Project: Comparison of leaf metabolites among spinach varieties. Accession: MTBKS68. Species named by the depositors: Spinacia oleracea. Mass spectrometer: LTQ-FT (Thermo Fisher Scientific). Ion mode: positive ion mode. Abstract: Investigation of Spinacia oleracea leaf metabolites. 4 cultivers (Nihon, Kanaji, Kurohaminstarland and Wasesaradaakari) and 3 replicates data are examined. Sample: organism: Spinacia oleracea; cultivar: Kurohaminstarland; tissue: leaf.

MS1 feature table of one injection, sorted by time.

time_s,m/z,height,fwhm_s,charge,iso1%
920,224.185,1.4e4,32,-,-
920,430.191,1.0e4,9,-,-
920,818.411,8.8e3,48,-,-
920,414.196,7.5e3,13,-,-
922,810.432,8.7e3,48,-,-
925,539.619,8.4e3,42,-,-
927,266.235,5.0e3,47,-,-
931,377.041,3.8e4,67,1,7
931,394.334,6.4e3,23,-,-
931,810.948,4.1e3,15,-,-
937,143.118,7.2e3,76,-,-
937,539.632,6.8e3,15,-,-
941,818.913,6.8e3,23,-,-
943,609.262,1.2e4,144,-,-
943,188.019,8.5e3,31,-,-
943,207.159,7.4e3,51,-,-
949,224.185,1.4e4,25,-,-
949,142.097,1.3e4,42,-,-
949,195.087,5.3e3,84,-,-
952,469.353,1.6e4,47,-,-
952,1120.727,8.9e3,43,-,-
952,304.640,7.5e3,97,-,-
952,810.949,5.2e3,22,-,-
952,405.457,3.8e3,22,-,-
954,249.206,1.4e4,9,-,-
954,405.208,4.6e3,40,-,-
958,377.041,3.4e4,20,-,-
958,379.038,2.3e4,8,-,-
958,381.035,1.1e4,80,-,-
960,188.019,8.6e3,25,-,-
960,143.118,5.2e3,19,-,-
962,198.185,1.0e4,29,-,-
962,539.624,7.7e3,29,-,-
962,551.853,5.5e3,24,-,-
965,376.029,1.7e4,392,-,-
967,609.300,4.5e3,32,-,-
969,236.179,3.3e3,25,-,-
971,786.163,2.7e4,10,-,-
971,224.185,9.8e3,10,-,-
971,267.236,6.9e3,136,-,-
972,342.175,3.0e4,8,-,-
972,378.026,1.3e4,224,-,-
972,559.296,7.9e3,9,-,-
974,377.041,3.6e4,27,-,-
974,294.264,1.2e4,37,-,-
974,551.350,9.6e3,55,-,-
974,312.155,9.1e3,12,-,-
974,207.159,6.1e3,12,-,-
976,336.816,3.5e4,7,-,-
976,235.182,9.6e3,18,-,-
979,359.751,7.0e3,18,-,-
979,189.018,5.3e3,21,-,-
981,198.185,1.3e4,47,-,-
981,614.207,5.0e3,10,-,-
983,324.207,8.4e3,76,-,-
983,143.117,5.9e3,14,-,-
985,236.184,2.3e4,23,-,-
985,142.097,1.3e4,22,-,-
991,249.206,1.7e4,45,-,-
991,224.185,1.4e4,71,-,-
991,1120.726,7.8e3,38,-,-
994,469.353,1.4e4,49,-,-
994,810.933,8.2e3,33,-,-
996,266.232,3.8e4,20,-,-
1000,142.097,9.5e3,16,-,-
1000,143.118,6.3e3,26,-,-
1000,380.023,4.0e3,19,-,-
1000,377.032,3.5e3,22,-,-
1002,377.041,4.1e4,13,-,-
1002,381.035,1.0e4,23,-,-
1002,324.207,6.9e3,22,-,-
1004,540.946,2.7e4,379,-,-
1004,732.269,1.4e4,9,-,-
1004,391.284,1.1e4,27,-,-
1004,1124.678,8.2e3,9,-,-
1004,607.264,4.8e3,22,-,-
1007,294.263,1.0e4,13,-,-
1007,539.624,8.3e3,30,-,-
1007,359.752,6.0e3,19,-,-
1009,236.184,2.8e4,37,-,-
1009,188.019,8.9e3,66,-,-
1011,298.796,2.0e4,7,-,-
1014,1123.674,7.7e3,96,-,-
1016,205.094,2.8e4,13,-,-
1016,206.100,2.8e4,8,-,-
1018,246.122,2.9e4,10,-,-
1018,1495.696,1.1e4,92,-,-
1018,609.299,5.5e3,54,-,-
1022,300.201,1.5e4,7,-,-
1024,406.134,3.5e4,10,-,-
1024,389.107,2.3e4,5,-,-
1024,633.294,7.8e3,7,-,-
1026,791.392,4.3e4,7,2,110
1026,818.411,6.0e3,8,-,-
1028,550.176,3.1e4,8,-,-
1028,609.263,1.2e4,46,-,-
1028,198.185,1.2e4,15,-,-
1028,812.417,7.2e3,13,-,-
1032,553.260,7.8e3,18,-,-
1032,207.159,5.8e3,84,-,-
